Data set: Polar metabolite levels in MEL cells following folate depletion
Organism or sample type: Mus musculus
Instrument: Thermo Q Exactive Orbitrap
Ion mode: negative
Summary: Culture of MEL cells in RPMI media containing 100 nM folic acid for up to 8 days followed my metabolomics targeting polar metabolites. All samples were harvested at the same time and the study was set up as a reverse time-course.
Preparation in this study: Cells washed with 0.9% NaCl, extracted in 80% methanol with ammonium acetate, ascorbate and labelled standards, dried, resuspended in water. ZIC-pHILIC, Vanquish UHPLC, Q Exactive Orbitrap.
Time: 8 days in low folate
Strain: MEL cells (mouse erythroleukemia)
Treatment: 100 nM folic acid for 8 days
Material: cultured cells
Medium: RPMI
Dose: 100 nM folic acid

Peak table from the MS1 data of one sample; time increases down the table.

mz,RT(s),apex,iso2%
566.721,1186,4.4e4,-
358.858,1186,4.4e4,-
444.782,1186,4.4e4,-
642.672,1186,4.1e4,-
346.823,1186,3.4e4,-
420.816,1186,3.3e4,-
104.036,1186,3.3e4,-
99.020,1186,3.3e4,-
94.030,1186,2.4e4,-
84.009,1187,4.6e5,-
482.737,1187,2.2e5,-
116.955,1187,2.1e5,-
298.877,1187,1.3e5,-
180.953,1187,1.2e5,-
98.949,1187,1.0e5,-
236.919,1187,9.7e4,-
238.898,1187,9.0e4,-
318.865,1187,8.9e4,-
380.824,1187,7.9e4,-
156.920,1187,7.7e4,-
740.592,1187,6.5e4,-
194.908,1187,5.9e4,-
504.783,1187,5.1e4,-
157.087,1187,4.9e4,-
660.643,1187,4.6e4,-
306.869,1187,4.5e4,-
658.646,1187,4.4e4,-
203.909,1187,4.3e4,-
152.036,1187,4.0e4,-
341.822,1187,4.0e4,-
134.926,1187,3.5e4,-
158.911,1187,3.4e4,-
420.801,1189,5.0e5,-
580.697,1189,2.0e5,-
618.655,1189,1.8e5,-
442.784,1189,1.6e5,-
536.705,1189,1.6e5,-
520.757,1189,1.3e5,-
582.695,1189,9.4e4,-
382.845,1189,9.2e4,-
418.764,1189,8.4e4,-
154.909,1189,7.6e4,-
878.507,1189,5.4e4,-
597.672,1189,3.8e4,-
174.017,1189,3.7e4,-
120.962,1189,3.6e4,-
221.155,1189,3.4e4,-
108.046,1189,3.2e4,-
116.974,1189,2.7e4,-
111.057,1189,2.4e4,-
422.799,1190,1.3e5,-
620.652,1190,1.1e5,-
362.797,1190,8.2e4,-
285.855,1190,7.8e4,-
538.704,1190,7.7e4,-
680.656,1190,5.5e4,-
896.478,1190,4.7e4,-
376.812,1190,4.5e4,-
374.832,1190,4.2e4,-
818.569,1190,3.6e4,-
676.620,1190,3.3e4,-
153.031,1190,2.9e4,-
133.015,1190,2.6e4,-
199.909,1191,2.3e5,-
554.679,1191,9.7e4,-
718.611,1191,9.0e4,-
500.710,1191,8.0e4,-
756.568,1191,6.2e4,-
252.893,1191,6.1e4,-
214.937,1191,4.8e4,-
384.844,1191,4.3e4,-
452.765,1191,4.1e4,-
201.907,1191,3.9e4,-
776.538,1191,3.4e4,-
116.951,1191,3.1e4,-
460.756,1193,1.6e5,-
734.585,1193,1.0e5,-
696.629,1193,1.0e5,-
558.715,1193,9.7e4,-
116.993,1193,8.3e4,-
872.499,1193,7.5e4,-
874.497,1193,6.5e4,-
560.713,1193,5.7e4,-
198.896,1193,5.2e4,-
894.480,1193,5.1e4,-
910.453,1193,5.1e4,-
758.568,1193,5.0e4,-
912.451,1193,5.0e4,-
522.756,1193,4.8e4,-
244.894,1193,4.7e4,-
620.717,1193,4.3e4,-
720.610,1193,4.2e4,-
390.806,1193,4.2e4,-
578.688,1193,4.1e4,-
215.980,1193,3.8e4,-
303.827,1193,3.5e4,-
418.822,1193,2.7e4,-
238.876,1193,2.7e4,-
116.964,1194,2.6e5,-
634.628,1194,2.5e5,54
196.927,1194,2.4e5,-
598.669,1194,1.7e5,-
296.825,1194,1.5e5,-
240.864,1194,1.0e5,-
176.939,1194,8.0e4,-
339.820,1194,5.7e4,-
836.543,1194,5.7e4,-
754.561,1194,4.9e4,-
638.625,1194,4.8e4,-
236.740,1194,4.5e4,-
236.959,1194,4.0e4,-
674.621,1194,3.9e4,-
320.835,1194,3.8e4,-
518.737,1194,3.8e4,-
295.830,1194,3.5e4,-
408.762,1194,3.1e4,-
310.839,1194,3.1e4,-
258.927,1194,2.8e4,-
154.851,1194,2.5e4,-
398.819,1196,5.0e5,-
536.731,1196,4.2e5,-
458.758,1196,4.1e5,-
596.670,1196,2.9e5,-
116.963,1196,2.1e5,-
574.688,1196,2.0e5,-
538.729,1196,1.9e5,-
98.949,1196,1.5e5,-
378.771,1196,1.4e5,-
568.654,1196,1.3e5,-
636.690,1196,1.2e5,-
712.603,1196,1.1e5,-
516.684,1196,1.1e5,-
736.584,1196,1.0e5,-
134.971,1196,9.1e4,-
440.772,1196,8.3e4,-
392.786,1196,7.8e4,-
478.728,1196,6.8e4,-
698.628,1196,6.7e4,-
658.672,1196,6.7e4,-
154.922,1196,6.5e4,-
774.541,1196,6.3e4,-
179.930,1196,6.0e4,-
654.598,1196,4.0e4,-
858.523,1196,3.9e4,-
685.638,1196,3.3e4,-
798.586,1196,3.3e4,-
232.894,1196,3.1e4,-
185.082,1196,2.4e4,-
254.872,1197,4.4e5,-
177.932,1197,3.4e5,-
650.601,1197,2.2e5,-
254.864,1197,1.4e5,-
334.839,1197,1.4e5,-
552.679,1197,1.4e5,-
652.599,1197,1.4e5,-
301.829,1197,1.2e5,-
256.871,1197,1.1e5,-
396.798,1197,1.0e5,-
141.974,1197,9.6e4,-
360.863,1197,9.4e4,-
434.738,1197,8.5e4,-
97.984,1197,8.1e4,-
752.559,1197,8.0e4,-
788.516,1197,7.3e4,-
692.594,1197,6.9e4,-
790.514,1197,6.7e4,-
316.850,1197,6.4e4,-
852.517,1197,5.7e4,-
660.671,1197,5.3e4,-
234.904,1197,5.1e4,-
796.588,1197,4.5e4,-
834.542,1197,4.4e4,-
472.752,1197,4.3e4,-
210.883,1197,4.0e4,-
401.786,1197,3.7e4,-
361.802,1197,3.4e4,-
296.883,1197,3.1e4,-
534.711,1197,3.0e4,-
240.858,1199,3.5e5,-
476.729,1199,3.5e5,-
242.896,1199,1.8e5,-
150.947,1199,9.9e4,-
188.903,1199,8.2e4,-
850.518,1199,7.3e4,-
434.796,1199,7.0e4,-
814.559,1199,6.0e4,-
540.728,1199,5.2e4,-
376.800,1199,4.2e4,-
644.644,1199,4.1e4,-
90.936,1199,3.6e4,-
690.595,1199,3.6e4,-
600.667,1199,3.0e4,-
612.646,1200,3.9e5,53
340.815,1200,1.6e5,-
674.648,1200,1.5e5,-
158.971,1200,1.3e5,-
236.852,1200,1.2e5,-
750.561,1200,9.9e4,-
676.646,1200,9.6e4,-
772.542,1200,9.3e4,-
